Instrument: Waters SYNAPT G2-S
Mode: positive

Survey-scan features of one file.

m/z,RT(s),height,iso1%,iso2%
209.929,395,2.8e2,-,-
409.020,395,2.0e2,-,-
443.035,396,3.4e2,-,-
231.098,396,3.3e2,-,-
199.149,396,2.9e2,-,-
143.958,396,1.7e2,-,-
243.883,396,1.7e2,-,-
140.994,396,1.7e2,-,-
183.111,396,1.7e2,-,-
138.961,396,1.4e2,-,-
93.974,396,9.6e1,-,-
277.094,397,4.4e2,-,-
218.865,397,2.2e2,-,-
250.955,397,1.0e2,-,-
415.252,398,3.1e2,-,-
124.956,398,2.5e2,-,-
140.068,398,2.3e2,-,-
171.150,398,2.2e2,-,-
167.917,398,2.1e2,-,-
411.019,398,1.8e2,-,-
242.889,398,1.7e2,-,-
279.864,399,2.5e2,-,-
124.963,399,1.5e2,-,-
201.864,399,1.0e2,-,-
109.969,400,1.7e2,-,-
192.938,400,1.5e2,-,-
184.885,405,3.9e2,-,-
158.961,405,2.4e2,-,-
144.982,405,1.6e2,-,-
183.113,406,3.2e2,-,-
413.264,406,2.9e2,-,-
437.234,406,2.6e2,-,-
208.943,407,2.4e2,-,-
98.985,407,1.3e2,-,-
217.104,407,5.1e2,-,-
103.955,407,2.5e2,-,-
213.887,407,2.2e2,-,-
624.629,407,1.8e2,-,-
688.151,407,1.7e2,-,-
261.130,407,1.6e2,-,-
347.815,407,1.3e2,-,-
135.992,408,2.1e2,-,-
138.970,408,1.1e2,-,-
301.073,409,4.6e2,-,-
640.554,409,2.7e2,-,-
219.055,409,2.6e2,-,-
236.937,409,2.4e2,-,-
192.947,409,4.3e2,-,-
151.922,409,2.8e2,-,-
191.940,410,4.0e2,-,-
182.960,411,3.6e2,-,-
371.035,411,3.2e2,-,-
171.148,411,2.8e2,-,-
99.969,411,3.0e2,-,-
89.940,412,4.1e2,-,-
481.260,412,2.9e2,-,-
216.128,413,2.7e2,-,-
241.884,413,4.0e2,-,-
138.990,413,2.1e2,-,-
102.013,414,4.8e2,-,-
97.961,414,2.8e2,-,-
125.986,416,4.0e2,-,-
259.149,416,2.3e2,-,-
640.357,416,4.0e2,-,-
525.282,416,2.9e2,-,-
111.968,416,2.4e2,-,-
477.307,416,1.9e2,-,-
520.330,417,4.4e2,-,-
131.950,417,3.0e2,-,-
214.917,418,4.0e2,-,-
114.970,419,3.7e2,-,-
230.889,421,3.4e2,-,-
194.117,423,3.6e2,-,-
173.078,424,3.0e2,-,-
157.084,425,5.0e2,-,-
142.966,429,4.7e2,-,-
523.354,682,4.8e2,-,-
200.201,688,4.8e2,-,-
289.152,699,5.0e2,-,-
513.237,699,4.8e2,-,-
523.255,699,4.3e2,-,-
660.485,699,4.0e2,-,-
100.509,699,3.6e2,-,-
824.311,699,2.7e2,-,-
219.173,701,4.5e2,-,-
430.386,701,2.6e2,-,-
601.307,706,4.8e2,-,-
521.327,706,4.8e2,-,-
479.267,706,4.7e2,-,-
90.507,706,4.6e2,-,-
209.152,706,4.6e2,-,-
241.216,706,2.6e2,-,-
584.303,708,5.0e2,-,-
383.329,708,4.3e2,-,-
117.959,708,3.2e2,-,-
118.065,710,5.1e2,-,-
561.232,710,4.7e2,-,-
556.270,710,2.8e2,-,-
313.232,712,4.1e2,-,-
251.163,712,3.6e2,-,-
295.201,715,3.7e2,-,-
215.888,715,3.3e2,-,-
137.964,715,2.1e2,-,-
760.458,717,4.7e2,-,-
377.206,717,3.7e2,-,-
565.351,717,2.8e2,-,-
673.499,717,2.8e2,-,-
103.955,717,2.7e2,-,-
250.860,717,2.0e2,-,-
634.473,719,4.6e2,-,-
158.096,719,3.5e2,-,-
261.126,719,2.5e2,-,-
140.992,721,4.4e2,-,-
219.989,721,3.6e2,-,-
277.213,723,4.9e2,-,-
813.565,723,2.2e2,-,-
664.578,723,2.2e2,-,-
550.429,725,4.4e2,54,-
358.199,725,4.1e2,-,-
182.961,725,3.0e2,-,-
717.510,725,2.8e2,-,-
217.103,725,2.3e2,-,-
717.536,729,3.7e2,-,-
245.223,729,3.6e2,-,-
273.165,729,2.6e2,-,-
623.322,731,4.6e2,-,-
237.221,731,3.8e2,-,-
122.070,731,3.3e2,-,-
255.231,733,4.7e2,-,-
95.085,733,3.8e2,-,-
757.538,733,2.2e2,-,-
594.511,735,4.1e2,-,-
811.597,735,3.2e2,-,-
228.203,735,2.8e2,-,-
252.158,735,2.8e2,-,-
941.668,737,4.7e2,-,-
719.519,737,4.5e2,-,-
747.517,737,4.2e2,-,-
181.122,737,4.1e2,-,-
357.236,737,3.6e2,-,-
661.553,737,2.8e2,-,-
810.558,737,2.8e2,-,-
219.210,737,2.7e2,-,-
247.240,739,4.3e2,-,-
674.505,739,2.9e2,-,-
133.102,739,2.6e2,-,-
218.153,739,2.6e2,-,-
785.575,742,5.0e2,-,-
443.294,742,5.0e2,-,-
491.368,742,3.5e2,-,-
547.398,742,3.3e2,-,-
121.101,742,3.1e2,-,-
925.713,742,3.1e2,-,-
746.509,742,2.8e2,-,-
125.108,742,2.2e2,-,-
773.523,744,3.5e2,-,-
924.691,744,3.2e2,-,-
531.403,744,3.1e2,-,-
402.358,744,2.8e2,-,-
605.475,744,2.5e2,-,-
746.521,746,4.7e2,-,-
796.610,746,4.5e2,-,-
811.543,746,4.1e2,-,-
787.578,746,4.0e2,-,-
573.485,746,3.6e2,-,-
547.317,746,3.2e2,-,-
916.685,746,2.7e2,-,-
785.528,746,2.7e2,-,-
439.377,746,2.7e2,-,-
159.116,746,2.5e2,-,-
502.373,748,4.9e2,-,-
901.704,748,4.5e2,-,-
384.336,748,4.2e2,-,-
845.578,748,3.8e2,-,-
747.535,748,3.8e2,-,-
815.692,748,3.0e2,-,-
293.209,748,2.6e2,-,-
643.547,750,5.1e2,-,-
664.510,750,4.6e2,-,-
722.502,750,4.3e2,-,-
255.209,750,4.1e2,-,-
427.279,750,3.7e2,-,-
855.583,750,3.6e2,-,-
459.273,750,3.4e2,-,-
703.546,750,2.9e2,-,-
215.888,750,2.5e2,-,-
341.194,750,2.1e2,-,-
701.536,752,4.1e2,-,-
291.230,752,3.9e2,-,-
171.148,752,3.7e2,-,-
657.560,752,3.7e2,-,-
441.319,752,3.5e2,-,-
675.575,752,3.4e2,-,-
283.223,755,4.9e2,-,-
493.349,755,3.0e2,-,-
790.561,757,4.8e2,-,-
109.101,757,4.0e2,-,-
677.440,757,2.9e2,-,-
507.366,759,5.0e2,-,-
606.463,759,4.2e2,-,-
331.222,759,3.9e2,-,-
818.353,759,3.8e2,-,-
718.511,759,3.3e2,-,-
837.556,759,2.8e2,-,-
799.540,761,5.0e2,-,-
812.543,761,3.9e2,-,-
843.572,763,4.3e2,-,-
703.497,767,4.9e2,-,-
797.564,767,4.4e2,-,-
182.961,769,4.9e2,-,-
661.490,769,3.9e2,-,-
658.608,769,3.7e2,-,-
563.440,771,4.8e2,-,-
814.567,771,4.8e2,-,-
927.671,771,4.7e2,-,-
757.548,771,4.4e2,-,-
135.117,771,4.2e2,-,-
702.533,771,4.0e2,-,-
746.525,771,3.4e2,-,-
744.523,771,3.2e2,-,-
706.506,773,4.9e2,-,-
961.708,773,4.5e2,-,-
584.472,773,4.1e2,-,-
283.262,773,4.0e2,-,-
719.506,773,3.6e2,-,-
126.960,775,5.1e2,-,-
573.485,775,4.8e2,-,-
885.626,775,4.7e2,-,-
707.502,775,4.4e2,-,-
833.579,775,4.0e2,-,-
664.456,775,3.1e2,-,-
719.518,777,4.8e2,-,-
265.251,777,4.6e2,-,-
601.477,777,4.4e2,-,-
971.648,777,4.2e2,-,-
368.339,777,3.9e2,-,-
718.505,780,5.1e2,-,-
932.708,780,4.3e2,-,-
413.266,780,4.2e2,-,-
899.676,780,4.1e2,-,-
755.538,780,3.5e2,-,-
775.561,782,4.8e2,-,-
88.004,782,4.7e2,-,-
140.081,782,3.6e2,-,-
921.677,784,4.5e2,-,-
618.502,784,4.2e2,-,-
758.535,784,3.6e2,-,-
831.583,786,5.0e2,-,-
503.372,786,4.9e2,-,-
708.498,786,4.8e2,-,-
843.571,786,4.1e2,-,-
887.626,786,3.8e2,-,-
973.672,788,4.9e2,-,-
195.122,788,4.8e2,-,-
327.228,788,4.2e2,-,-
806.645,788,4.2e2,-,-
493.349,788,3.8e2,-,-
903.717,788,3.8e2,-,-
836.656,788,3.6e2,-,-
638.555,790,4.9e2,-,-
659.448,790,4.0e2,-,-
213.036,794,5.1e2,-,-
647.425,794,5.1e2,-,-
531.400,794,5.1e2,-,-
332.329,794,4.6e2,-,-
950.713,794,3.8e2,-,-
780.630,796,5.1e2,-,-
812.551,796,5.1e2,-,-
674.505,796,4.8e2,-,-
855.664,796,3.8e2,-,-
745.590,800,5.0e2,-,-
727.545,800,3.9e2,-,-
169.144,802,4.9e2,-,-
505.385,802,4.7e2,-,-
355.280,802,4.2e2,-,-
507.400,802,4.1e2,-,-
439.339,802,3.9e2,-,-
441.320,802,3.8e2,-,-
182.961,805,5.1e2,-,-
762.580,805,5.0e2,-,-
885.613,805,4.8e2,-,-
702.542,805,4.1e2,-,-
113.107,807,4.7e2,-,-
196.155,807,4.7e2,-,-
712.597,807,4.6e2,-,-
618.508,807,4.3e2,-,-
120.055,807,4.1e2,-,-
917.662,807,3.9e2,-,-
983.657,809,5.1e2,-,-
812.605,809,5.0e2,-,-
849.576,809,4.9e2,-,-
745.539,809,4.8e2,-,-
749.534,809,4.1e2,-,-
817.548,811,4.7e2,-,-
503.373,811,4.5e2,-,-
740.610,811,4.1e2,-,-
293.208,811,3.7e2,-,-
809.584,813,5.0e2,-,-
831.569,813,4.2e2,-,-
805.555,813,3.9e2,-,-
867.704,813,3.8e2,-,-
103.956,813,3.4e2,-,-
918.680,815,4.9e2,-,-
677.476,815,4.0e2,-,-
187.096,819,4.6e2,-,-
770.593,819,4.5e2,-,-
658.607,821,5.1e2,-,-
955.689,823,5.0e2,-,-
858.601,823,4.6e2,-,-
167.093,823,4.4e2,-,-
997.659,825,4.9e2,-,-
765.638,825,4.9e2,-,-
216.123,827,4.5e2,-,-
917.696,827,4.5e2,-,-
907.694,827,3.8e2,-,-
229.118,832,5.0e2,-,-
221.150,832,5.0e2,-,-
98.071,834,5.0e2,-,-
411.307,834,4.5e2,-,-
670.553,836,4.8e2,-,-
627.530,839,4.3e2,-,-
439.376,841,4.9e2,-,-
969.733,841,4.8e2,-,-
169.145,841,4.5e2,-,-
1039.677,843,4.8e2,-,-
987.710,843,3.8e2,-,-
958.723,843,3.5e2,-,-
682.522,848,4.9e2,-,-
563.439,848,3.8e2,-,-
1009.715,852,5.0e2,-,-
782.644,852,4.6e2,-,-
634.642,852,4.4e2,-,-
